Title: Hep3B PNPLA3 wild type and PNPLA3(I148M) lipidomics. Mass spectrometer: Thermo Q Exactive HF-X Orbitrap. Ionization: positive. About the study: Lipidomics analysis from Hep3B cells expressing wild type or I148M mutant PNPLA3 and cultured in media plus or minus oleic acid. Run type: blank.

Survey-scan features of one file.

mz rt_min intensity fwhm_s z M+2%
377.3026 12.24 9.0e4 36 - -
646.6329 12.24 8.7e4 9 - -
786.7072 12.26 1.1e5 20 - -
771.7083 12.26 9.9e4 20 - -
271.1691 12.26 9.5e4 38 - -
239.1275 12.26 8.4e4 21 - -
241.1427 12.26 8.3e4 23 - -
652.4106 12.26 7.9e4 31 - -
801.7269 12.26 7.8e4 17 - -
772.7300 12.28 1.5e5 11 1 -
351.0992 12.28 1.0e5 81 - -
293.2100 12.28 8.0e4 22 - -
664.6099 12.28 7.8e4 13 - -
295.1516 12.28 7.7e4 19 - -
288.2532 12.29 1.3e5 138 - -
316.2481 12.29 1.1e5 80 - -
283.1897 12.29 8.2e4 15 - -
252.1805 12.29 8.1e4 22 - -
718.5297 12.29 7.9e4 6 - -
492.3647 12.31 1.3e5 41 - -
294.2274 12.31 8.2e4 24 - -
291.1942 12.31 8.1e4 8 - -
288.2167 12.31 7.9e4 14 - -
737.6435 12.32 1.4e5 14 - -
577.5123 12.32 1.2e5 105 - -
294.2425 12.32 8.5e4 29 - -
678.6240 12.34 1.2e5 32 - -
218.1386 12.34 1.0e5 20 - -
533.5404 12.34 1.0e5 47 - -
428.3848 12.34 8.1e4 5 - -
463.3416 12.34 7.6e4 6 - -
737.7236 12.35 1.5e5 15 1 -
311.2206 12.35 9.2e4 7 - -
409.1984 12.37 1.2e5 131 - -
457.2722 12.37 1.1e5 115 - -
337.1044 12.37 9.5e4 45 - -
204.1230 12.37 8.9e4 53 - -
558.4215 12.37 8.4e4 45 - -
687.4422 12.37 7.8e4 13 - -
969.8584 12.40 9.2e4 7 1 -
470.3505 12.43 1.3e5 62 - -
518.5142 12.43 1.1e5 37 - -
229.1047 12.43 8.4e4 12 - -
272.1854 12.43 8.2e4 29 - -
689.6405 12.44 9.8e4 25 - -
233.1535 12.46 9.8e4 40 - -
258.1698 12.49 9.8e4 33 - -
377.3255 12.49 8.3e4 19 - -
444.1863 12.49 8.2e4 12 - -
420.3183 12.49 8.2e4 14 - -
281.2950 12.49 7.7e4 7 - -
727.6425 12.50 1.0e5 27 - -
371.2275 12.50 9.2e4 23 - -
288.1804 12.50 8.5e4 32 - -
452.3579 12.50 8.3e4 44 - -
241.2161 12.52 1.0e5 80 - -
253.1797 12.52 8.1e4 6 - -
830.7704 12.53 1.6e5 67 - -
335.2198 12.53 9.4e4 14 - -
214.3178 12.55 1.5e5 18 - -
308.2793 12.55 1.3e5 312 - -
305.1570 12.55 8.9e4 33 - -
447.3442 12.55 8.8e4 22 - -
408.9222 12.56 8.0e4 23 - -
383.2038 12.56 7.9e4 7 - -
576.5561 12.59 1.8e5 31 - -
287.1465 12.59 7.6e4 26 - -
300.2531 12.61 8.1e4 10 - -
568.5663 12.61 8.1e4 14 - -
542.4526 12.61 7.9e4 7 - -
272.9481 12.62 8.5e4 24 - -
304.1753 12.64 1.1e5 90 - -
648.6487 12.64 9.3e4 6 - -
239.1275 12.64 8.8e4 8 - -
773.6890 12.65 1.2e5 42 - -
210.9777 12.65 9.0e4 72 - -
247.2461 12.65 7.8e4 14 - -
246.1699 12.67 1.3e5 184 - -
732.6613 12.67 1.1e5 31 - -
413.3236 12.67 7.9e4 14 - -
335.1251 12.68 1.7e5 111 - -
553.3687 12.68 1.4e5 16 - -
741.5780 12.68 1.4e5 99 - -
372.3472 12.68 8.8e4 32 - -
675.6231 12.68 8.4e4 21 - -
311.2943 12.68 8.1e4 25 - -
327.2512 12.70 1.2e5 112 - -
369.2980 12.70 1.1e5 80 - -
425.3657 12.70 1.1e5 20 - -
355.3203 12.70 9.6e4 7 - -
383.2042 12.70 9.1e4 9 - -
295.1517 12.70 8.1e4 8 - -
227.1276 12.70 8.0e4 11 - -
255.2317 12.70 7.6e4 6 - -
682.5983 12.71 1.1e5 42 - -
386.3266 12.71 8.7e4 13 - -
325.2722 12.71 8.6e4 22 - -
311.2210 12.71 8.0e4 13 - -
409.3712 12.73 1.2e5 87 - -
224.1856 12.73 8.6e4 10 - -
